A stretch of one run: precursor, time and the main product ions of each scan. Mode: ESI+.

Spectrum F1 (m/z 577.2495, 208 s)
149.065, 1%
163.083, 1%
167.079, 5%
168.079, 1%
169.084, 1%
181.058, 1%
194.098, 1%
240.093, 2%
261.052, 1%
261.123, 2%
263.095, 1%
263.137, 1%
265.154, 3%
267.169, 17%
268.170, 1%
291.133, 3%
295.164, 1%
307.122, 1%
307.166, 7%
308.167, 2%
317.080, 1%
319.122, 1%
321.146, 1%
323.169, 1%
337.119, 14%
337.178, 1%
338.126, 2%
365.152, 6%
366.153, 2%
367.189, 1%
442.191, 1%
445.201, 2%
479.180, 2%
482.165, 1%
562.226, 1%
577.250, 100%

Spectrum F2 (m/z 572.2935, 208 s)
131.056, 2%
137.067, 2%
151.046, 3%
151.082, 3%
161.067, 6%
163.083, 15%
167.078, 100%
168.082, 10%
181.056, 4%
181.094, 7%
187.084, 3%
193.094, 19%
194.098, 2%
195.110, 3%
201.101, 3%
207.112, 2%
219.110, 4%
233.128, 7%
237.123, 4%
249.125, 3%
261.120, 2%
267.169, 3%
291.136, 3%
307.165, 13%
323.142, 4%
337.119, 12%
338.122, 4%
355.169, 11%
356.174, 2%
365.151, 7%
387.194, 13%
405.209, 10%
406.213, 2%
569.331, 3%

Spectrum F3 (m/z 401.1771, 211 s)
107.055, 21%
131.091, 11%
156.064, 14%
159.087, 22%
167.078, 80%
187.083, 18%
202.070, 14%
205.097, 15%
211.103, 100%
212.107, 15%
217.096, 68%
218.099, 13%
227.070, 9%
229.102, 17%
245.081, 29%
247.109, 28%
249.104, 13%
263.090, 35%
263.119, 13%
264.090, 10%
271.107, 21%
291.114, 12%
293.095, 11%
307.109, 10%
308.118, 10%
315.099, 56%
316.103, 15%
330.125, 25%
331.128, 12%
337.121, 13%
343.135, 11%
351.136, 10%
353.120, 14%
355.185, 11%
383.176, 24%
399.202, 10%

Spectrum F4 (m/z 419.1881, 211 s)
107.054, 6%
145.071, 33%
155.068, 6%
156.065, 5%
159.087, 10%
167.078, 58%
173.068, 100%
174.072, 13%
175.082, 5%
187.083, 11%
190.071, 39%
191.077, 7%
202.071, 7%
203.079, 17%
205.095, 91%
206.099, 13%
217.095, 75%
218.099, 10%
219.108, 6%
223.106, 6%
233.087, 9%
235.107, 13%
245.081, 8%
246.083, 6%
247.106, 9%
251.098, 7%
263.090, 7%
264.094, 8%
271.107, 6%
315.099, 33%
316.104, 8%
330.125, 27%
331.130, 6%
343.134, 6%
351.139, 5%
383.179, 16%

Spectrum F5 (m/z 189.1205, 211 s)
69.077, 7%
79.059, 26%
81.074, 30%
83.054, 6%
83.090, 50%
85.069, 6%
91.058, 18%
97.106, 30%
102.051, 14%
103.057, 6%
105.075, 9%
107.090, 25%
109.071, 5%
119.064, 12%
125.101, 33%
129.050, 21%
130.045, 10%
131.057, 7%
135.086, 5%
147.051, 100%
148.053, 11%
157.037, 10%
175.046, 24%

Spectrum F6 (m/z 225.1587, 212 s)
71.054, 8%
81.073, 6%
91.058, 14%
93.075, 19%
95.055, 11%
95.089, 7%
97.069, 11%
99.049, 19%
105.075, 16%
107.091, 16%
109.071, 11%
109.106, 26%
119.091, 18%
121.070, 25%
121.107, 9%
123.086, 26%
123.121, 6%
131.090, 8%
133.109, 18%
135.086, 21%
137.101, 16%
147.093, 6%
149.102, 35%
150.113, 19%
151.119, 9%
153.027, 8%
171.043, 11%
189.051, 28%
189.132, 12%
192.120, 11%
197.057, 7%
201.052, 7%
207.062, 9%
207.147, 100%
208.148, 10%
209.057, 9%

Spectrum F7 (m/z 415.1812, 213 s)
173.067, 4%
189.052, 4%
205.093, 2%
209.058, 5%
227.069, 23%
228.074, 4%
245.080, 92%
246.084, 8%
263.092, 100%
264.095, 12%
265.094, 2%
281.103, 7%
415.183, 7%

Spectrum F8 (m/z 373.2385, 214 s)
81.074, 6%
83.055, 4%
85.031, 4%
93.073, 3%
95.090, 16%
105.075, 4%
107.091, 14%
109.071, 8%
109.106, 78%
110.110, 8%
113.102, 3%
119.091, 14%
121.107, 10%
123.085, 16%
123.123, 9%
125.101, 3%
133.107, 27%
135.123, 100%
136.127, 9%
137.102, 38%
138.107, 5%
139.120, 6%
149.066, 8%
149.139, 14%
151.118, 17%
151.156, 34%
153.135, 8%
165.172, 8%
175.156, 49%
176.160, 5%
179.077, 3%
191.150, 3%
193.168, 96%
194.171, 10%
211.179, 83%
212.182, 9%

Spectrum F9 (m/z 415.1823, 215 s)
99.047, 5%
107.054, 4%
145.072, 18%
149.066, 8%
149.103, 8%
150.071, 4%
159.085, 6%
161.068, 5%
163.046, 6%
167.079, 14%
173.067, 36%
190.069, 13%
193.168, 4%
202.069, 5%
203.081, 7%
205.095, 34%
215.033, 5%
217.096, 21%
219.094, 5%
227.071, 26%
231.090, 4%
235.113, 5%
245.080, 68%
246.087, 7%
247.100, 5%
261.057, 6%
263.092, 100%
264.095, 14%
265.119, 4%
277.109, 8%
279.063, 5%
281.103, 10%
315.103, 11%
337.128, 4%
351.139, 5%
413.277, 6%

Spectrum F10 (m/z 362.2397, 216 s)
73.032, 4%
80.060, 5%
87.049, 4%
89.063, 16%
95.055, 4%
97.072, 5%
102.071, 8%
105.039, 98%
106.042, 5%
121.105, 4%
125.066, 6%
133.091, 12%
135.089, 4%
137.066, 7%
139.082, 3%
153.102, 5%
163.083, 100%
164.088, 14%
165.094, 6%
167.078, 11%
177.119, 4%
181.057, 10%
183.108, 4%
187.122, 3%
189.121, 4%
234.108, 4%
245.068, 3%
263.096, 5%
345.199, 7%

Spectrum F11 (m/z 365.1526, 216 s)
89.064, 13%
105.039, 14%
107.091, 11%
109.106, 10%
111.085, 11%
125.106, 8%
133.098, 8%
135.084, 20%
137.065, 12%
149.103, 12%
153.098, 11%
161.102, 8%
163.084, 10%
167.077, 16%
171.112, 11%
181.056, 13%
189.123, 9%
215.033, 11%
233.104, 13%
247.120, 8%
251.137, 10%
265.153, 10%
301.112, 11%
303.175, 7%
309.178, 12%
321.142, 8%
345.195, 37%
347.194, 9%
349.216, 17%
363.207, 100%
365.156, 100%

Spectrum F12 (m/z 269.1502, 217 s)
93.074, 16%
95.054, 11%
95.091, 10%
97.070, 42%
99.049, 14%
101.063, 9%
105.075, 10%
107.091, 8%
109.069, 17%
111.089, 10%
119.090, 13%
121.070, 16%
121.106, 16%
123.086, 22%
125.065, 40%
131.090, 16%
135.088, 10%
139.080, 9%
145.107, 13%
147.054, 10%
147.086, 11%
147.123, 9%
149.103, 32%
157.107, 10%
163.120, 24%
173.104, 13%
185.147, 9%
189.138, 12%
191.116, 25%
207.150, 14%
209.128, 47%
215.032, 10%
227.070, 16%
245.081, 14%
249.157, 30%
267.168, 100%

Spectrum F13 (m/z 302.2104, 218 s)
81.070, 8%
97.070, 14%
99.047, 13%
105.075, 9%
107.092, 9%
109.072, 8%
111.086, 23%
119.091, 10%
121.108, 13%
123.086, 17%
125.066, 14%
125.101, 9%
127.081, 8%
131.091, 12%
137.067, 15%
139.082, 14%
141.097, 14%
145.108, 11%
147.126, 12%
149.066, 9%
149.105, 14%
161.103, 11%
163.118, 8%
167.115, 21%
189.137, 19%
191.114, 22%
197.018, 8%
203.154, 8%
207.148, 23%
209.127, 100%
215.032, 11%
231.103, 11%
231.148, 19%
249.161, 41%
250.165, 11%
267.171, 17%

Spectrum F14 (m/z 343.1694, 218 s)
95.055, 2%
105.039, 80%
106.043, 8%
109.071, 3%
111.085, 6%
121.069, 3%
123.086, 4%
125.065, 3%
139.082, 2%
140.054, 3%
141.063, 4%
151.083, 4%
153.061, 5%
153.096, 3%
154.133, 2%
155.041, 6%
155.080, 3%
159.091, 2%
161.103, 3%
163.083, 100%
164.089, 9%
169.057, 10%
170.066, 33%
171.068, 3%
181.059, 30%
182.062, 4%
203.068, 3%
209.127, 4%
245.120, 2%
247.101, 3%
267.166, 11%
271.093, 2%
275.137, 2%
341.165, 3%
341.209, 3%
341.265, 2%

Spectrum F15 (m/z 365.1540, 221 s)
83.050, 10%
95.090, 17%
99.049, 10%
105.040, 60%
107.092, 18%
111.077, 11%
123.085, 14%
138.069, 11%
139.080, 11%
141.098, 12%
149.065, 23%
163.036, 11%
165.062, 10%
165.098, 20%
181.059, 17%
197.022, 30%
203.075, 11%
209.125, 11%
215.035, 31%
230.077, 15%
243.108, 13%
259.130, 12%
267.065, 21%
285.078, 20%
303.171, 10%
345.202, 18%
347.204, 29%
349.214, 56%
363.164, 11%
363.206, 36%
365.153, 100%

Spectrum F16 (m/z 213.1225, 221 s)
77.043, 7%
95.054, 10%
105.039, 100%
106.043, 9%
149.067, 52%
150.071, 7%

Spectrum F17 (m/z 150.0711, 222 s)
77.044, 22%
95.055, 31%
96.058, 2%
105.041, 100%
106.044, 8%

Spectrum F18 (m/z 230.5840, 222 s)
77.043, 7%
95.054, 12%
105.040, 100%
106.043, 11%
119.009, 2%
149.068, 51%
150.071, 7%
161.000, 10%
163.037, 5%
179.011, 23%
180.013, 2%
181.049, 2%
197.023, 42%
198.026, 4%
215.034, 71%
216.038, 6%

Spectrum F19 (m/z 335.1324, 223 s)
95.055, 4%
105.039, 92%
106.043, 7%
119.008, 2%
145.025, 9%
149.068, 20%
150.071, 3%
161.000, 9%
163.037, 21%
179.011, 22%
180.015, 2%
181.048, 17%
197.023, 39%
198.026, 4%
207.065, 14%
215.034, 65%
216.038, 5%
225.076, 10%
230.082, 100%
231.085, 4%
233.045, 4%
249.057, 6%
267.068, 36%
268.072, 4%
285.079, 55%
286.083, 7%

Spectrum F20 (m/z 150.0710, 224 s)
77.043, 22%
95.054, 30%
96.058, 2%
105.040, 100%
106.044, 8%

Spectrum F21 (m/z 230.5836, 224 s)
77.044, 7%
95.054, 13%
105.039, 100%
106.043, 10%
117.007, 3%
119.008, 2%
145.025, 3%
149.068, 49%
150.071, 8%
161.000, 12%
163.035, 5%
179.011, 28%
181.048, 3%
197.023, 47%
198.025, 4%
215.034, 75%
216.037, 7%

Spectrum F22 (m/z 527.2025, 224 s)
140.054, 3%
153.063, 9%
154.069, 3%
155.078, 4%
181.059, 100%
182.063, 11%
185.090, 24%
186.094, 3%
199.071, 5%
325.108, 7%
343.120, 3%

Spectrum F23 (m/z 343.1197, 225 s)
93.076, 2%
95.054, 3%
95.090, 3%
99.050, 2%
105.040, 100%
106.042, 9%
119.092, 3%
125.067, 2%
125.102, 3%
135.088, 3%
140.055, 9%
149.068, 23%
150.071, 2%
150.992, 7%
151.082, 2%
153.062, 3%
155.077, 2%
163.084, 65%
164.086, 6%
169.002, 2%
171.073, 2%
181.059, 50%
182.063, 4%
195.015, 2%
197.020, 4%
205.131, 2%
212.995, 5%
215.031, 4%
230.083, 2%
238.069, 3%
239.012, 7%
265.026, 4%
283.040, 27%
284.046, 4%
341.215, 2%

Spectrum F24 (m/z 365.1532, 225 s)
99.049, 15%
105.039, 60%
106.042, 8%
107.092, 13%
111.086, 9%
119.093, 14%
131.091, 14%
143.090, 9%
145.024, 10%
149.064, 23%
159.124, 10%
163.036, 15%
163.081, 17%
177.070, 10%
177.100, 9%
179.008, 15%
181.048, 10%
186.072, 13%
195.027, 9%
197.022, 27%
199.081, 13%
215.033, 60%
230.081, 8%
233.047, 9%
243.113, 12%
249.126, 16%
251.139, 14%
267.066, 22%
283.041, 8%
285.082, 25%
291.169, 11%
291.211, 8%
309.181, 13%
349.216, 100%
363.197, 50%
365.154, 97%

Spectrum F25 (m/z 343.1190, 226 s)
93.076, 4%
95.055, 6%
97.071, 2%
105.039, 100%
106.042, 10%
107.092, 2%
109.068, 2%
125.067, 4%
135.088, 3%
140.054, 3%
149.066, 7%
150.994, 3%
151.118, 3%
153.062, 3%
153.099, 3%
155.076, 2%
155.111, 4%
163.038, 2%
163.084, 93%
163.116, 3%
164.087, 8%
167.113, 2%
181.058, 27%
182.061, 4%
191.117, 2%
215.033, 6%
230.082, 4%
239.013, 4%
249.210, 4%
265.027, 3%
283.040, 11%
285.076, 4%

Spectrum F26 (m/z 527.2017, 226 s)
125.066, 3%
149.067, 2%
151.046, 3%
153.062, 8%
154.068, 4%
181.059, 100%
182.062, 10%
185.090, 22%
186.093, 2%
199.069, 4%
247.098, 6%
319.166, 4%
325.108, 3%
343.121, 3%
525.212, 4%

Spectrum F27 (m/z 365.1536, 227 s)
91.060, 9%
93.075, 11%
95.053, 15%
105.039, 30%
109.072, 12%
119.090, 10%
123.088, 11%
131.093, 10%
133.110, 12%
135.088, 19%
135.124, 12%
149.067, 27%
153.065, 10%
153.101, 11%
163.033, 18%
165.065, 9%
167.079, 10%
175.122, 11%
181.054, 18%
191.116, 16%
197.021, 18%
201.110, 9%
215.033, 21%
223.104, 17%
230.083, 11%
243.111, 10%
249.158, 17%
251.136, 20%
285.079, 36%
286.085, 9%
301.108, 10%
347.199, 13%
349.215, 97%
350.224, 20%
363.198, 45%
365.154, 100%

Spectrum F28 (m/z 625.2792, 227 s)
155.078, 2%
181.059, 59%
182.061, 6%
193.095, 3%
199.070, 4%
247.145, 2%
265.157, 11%
266.161, 2%
301.111, 6%
319.123, 3%
325.107, 3%
343.118, 3%
383.191, 2%
393.989, 3%
413.995, 2%
476.015, 3%
478.009, 3%
540.032, 12%
541.032, 2%
558.044, 4%
622.057, 100%
623.063, 25%

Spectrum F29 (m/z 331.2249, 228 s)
105.039, 33%
149.067, 100%
150.070, 10%
215.034, 2%
301.113, 2%
329.210, 3%
331.226, 40%

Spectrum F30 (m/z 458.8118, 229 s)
73.032, 12%
80.059, 9%
87.049, 14%
89.064, 74%
102.072, 14%
105.038, 15%
124.089, 15%
131.078, 7%
133.093, 100%
144.052, 12%
144.086, 15%
149.068, 15%
150.070, 7%
151.082, 7%
155.108, 9%
177.120, 29%
181.059, 22%
215.030, 8%
232.080, 7%
233.090, 76%
234.095, 13%
243.102, 6%
247.072, 15%
247.101, 16%
249.155, 16%
251.136, 15%
251.175, 100%
252.176, 10%
261.119, 8%
271.074, 7%
285.075, 10%
289.117, 7%
301.112, 17%
302.114, 12%
317.085, 19%
457.258, 10%

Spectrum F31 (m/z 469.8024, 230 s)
89.065, 36%
99.051, 10%
102.072, 12%
105.038, 9%
131.092, 19%
133.092, 61%
134.096, 9%
146.103, 16%
149.068, 11%
163.087, 8%
175.107, 9%
177.122, 21%
181.060, 9%
188.116, 8%
197.021, 9%
233.090, 29%
240.128, 11%
251.094, 16%
251.137, 8%
261.123, 92%
262.126, 12%
263.093, 9%
263.136, 18%
267.069, 9%
267.134, 11%
267.169, 8%
275.088, 10%
284.153, 8%
285.078, 10%
301.109, 8%
447.264, 11%
447.764, 9%
449.232, 9%
449.272, 9%
467.282, 100%
468.289, 28%

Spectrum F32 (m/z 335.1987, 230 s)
93.077, 4%
95.090, 3%
105.039, 49%
106.043, 14%
121.071, 6%
125.103, 3%
133.109, 3%
135.087, 4%
137.067, 6%
145.110, 3%
149.067, 98%
149.104, 4%
150.070, 54%
151.075, 5%
160.999, 4%
163.036, 4%
167.082, 6%
179.012, 10%
181.056, 7%
197.022, 22%
209.081, 4%
215.033, 29%
216.036, 4%
221.087, 17%
230.081, 8%
233.047, 4%
235.100, 5%
249.056, 4%
251.140, 7%
263.110, 3%
267.066, 10%
285.078, 18%
318.190, 3%
333.143, 4%
333.183, 9%
335.199, 100%

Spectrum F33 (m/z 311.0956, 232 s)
92.054, 21%
108.050, 37%
109.053, 3%
110.065, 3%
125.064, 3%
127.057, 4%
141.060, 4%
149.067, 2%
154.069, 11%
155.076, 8%
156.019, 40%
156.085, 100%
157.022, 3%
157.087, 7%
173.067, 8%
218.033, 8%
230.091, 4%
245.115, 12%
311.096, 18%

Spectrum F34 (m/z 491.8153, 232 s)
80.058, 23%
87.048, 11%
89.065, 75%
105.041, 14%
111.078, 14%
133.093, 100%
144.085, 20%
146.101, 12%
149.068, 17%
149.105, 13%
156.080, 13%
177.124, 23%
181.059, 22%
197.020, 14%
215.030, 15%
218.108, 12%
233.087, 23%
251.085, 12%
261.145, 14%
262.135, 14%
263.136, 13%
265.168, 13%
267.070, 18%
267.170, 34%
275.142, 13%
279.138, 13%
279.169, 17%
281.183, 26%
283.099, 15%
283.161, 18%
285.080, 42%
301.110, 24%
303.095, 13%
365.152, 14%
489.295, 19%
490.268, 14%

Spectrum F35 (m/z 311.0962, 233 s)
92.054, 24%
93.060, 2%
105.039, 3%
108.050, 40%
109.053, 3%
110.066, 4%
125.065, 3%
127.057, 4%
141.060, 4%
149.067, 4%
154.069, 12%
155.076, 9%
156.019, 39%
156.085, 100%
157.022, 2%
157.087, 7%
173.067, 8%
218.034, 7%
230.091, 5%
245.115, 11%
311.096, 16%

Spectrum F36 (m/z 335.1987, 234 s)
95.054, 2%
105.039, 15%
106.039, 3%
109.070, 1%
123.086, 2%
137.067, 1%
137.106, 2%
149.067, 44%
150.071, 23%
151.074, 3%
155.044, 1%
160.999, 2%
163.084, 1%
175.123, 1%
179.010, 4%
181.059, 7%
193.103, 2%
197.022, 13%
207.148, 1%
215.034, 20%
216.033, 1%
227.117, 1%
230.082, 2%
239.107, 1%
249.054, 2%
263.132, 1%
267.067, 4%
285.079, 6%
286.082, 2%
333.083, 2%
333.180, 8%
335.199, 100%

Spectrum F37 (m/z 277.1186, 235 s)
69.040, 3%
95.053, 4%
98.983, 3%
99.994, 3%
105.040, 12%
105.075, 3%
107.055, 3%
107.091, 4%
109.072, 2%
109.108, 6%
119.091, 3%
123.086, 6%
124.090, 2%
125.069, 3%
129.078, 3%
131.090, 5%
133.072, 3%
133.110, 2%
145.108, 5%
149.019, 4%
149.101, 4%
162.103, 3%
173.143, 3%
175.040, 3%
179.032, 3%
181.027, 3%
189.054, 3%
197.024, 3%
215.035, 7%
247.097, 3%
277.119, 100%

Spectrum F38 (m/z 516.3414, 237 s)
80.059, 10%
89.065, 45%
99.049, 7%
102.072, 20%
103.047, 7%
109.034, 5%
109.105, 11%
117.097, 7%
121.110, 9%
123.125, 6%
124.089, 12%
127.045, 10%
133.092, 55%
135.123, 25%
145.059, 10%
149.066, 7%
151.049, 6%
151.158, 10%
153.099, 7%
175.157, 15%
177.120, 13%
181.061, 10%
191.154, 7%
193.168, 21%
211.179, 32%
233.087, 12%
249.123, 10%
285.076, 12%
291.096, 8%
291.173, 6%
303.141, 15%
305.152, 100%
306.154, 20%
307.167, 11%
309.178, 7%
513.308, 9%

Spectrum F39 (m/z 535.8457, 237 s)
87.048, 8%
89.065, 61%
102.074, 13%
105.040, 10%
133.093, 100%
144.084, 31%
149.104, 10%
163.084, 8%
166.098, 18%
175.106, 13%
177.123, 73%
178.125, 13%
181.056, 19%
201.054, 9%
210.129, 14%
221.128, 12%
233.088, 18%
240.118, 9%
249.162, 25%
267.171, 9%
285.081, 9%
285.117, 9%
299.133, 12%
307.176, 9%
309.186, 15%
311.160, 15%
313.115, 8%
323.161, 29%
325.145, 10%
329.137, 11%
337.122, 25%
347.178, 12%
353.091, 8%
477.273, 8%
533.306, 25%

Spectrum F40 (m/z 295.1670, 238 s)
79.059, 3%
93.074, 2%
105.042, 5%
105.077, 3%
107.091, 6%
111.085, 3%
119.087, 3%
123.087, 4%
125.066, 5%
125.102, 3%
131.093, 3%
133.109, 4%
135.088, 3%
135.126, 4%
145.110, 4%
147.127, 4%
149.104, 17%
153.098, 4%
159.090, 3%
159.128, 2%
160.999, 3%
161.104, 3%
165.094, 2%
173.104, 4%
175.120, 3%
179.011, 13%
197.023, 27%
207.025, 2%
212.994, 3%
215.033, 41%
247.097, 4%
263.143, 3%
276.211, 8%
277.155, 5%
293.189, 5%
295.167, 100%

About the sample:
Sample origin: Homo sapiens
Instrument: maXis
Study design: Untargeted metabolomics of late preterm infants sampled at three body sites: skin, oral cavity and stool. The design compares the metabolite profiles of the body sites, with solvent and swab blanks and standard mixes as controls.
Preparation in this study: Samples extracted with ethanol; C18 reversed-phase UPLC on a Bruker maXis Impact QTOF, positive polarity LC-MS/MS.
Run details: material: oral cavity swab; method: C18 RP-UPLC maXis Impact positive mode; clinical group: healthy late preterm infant
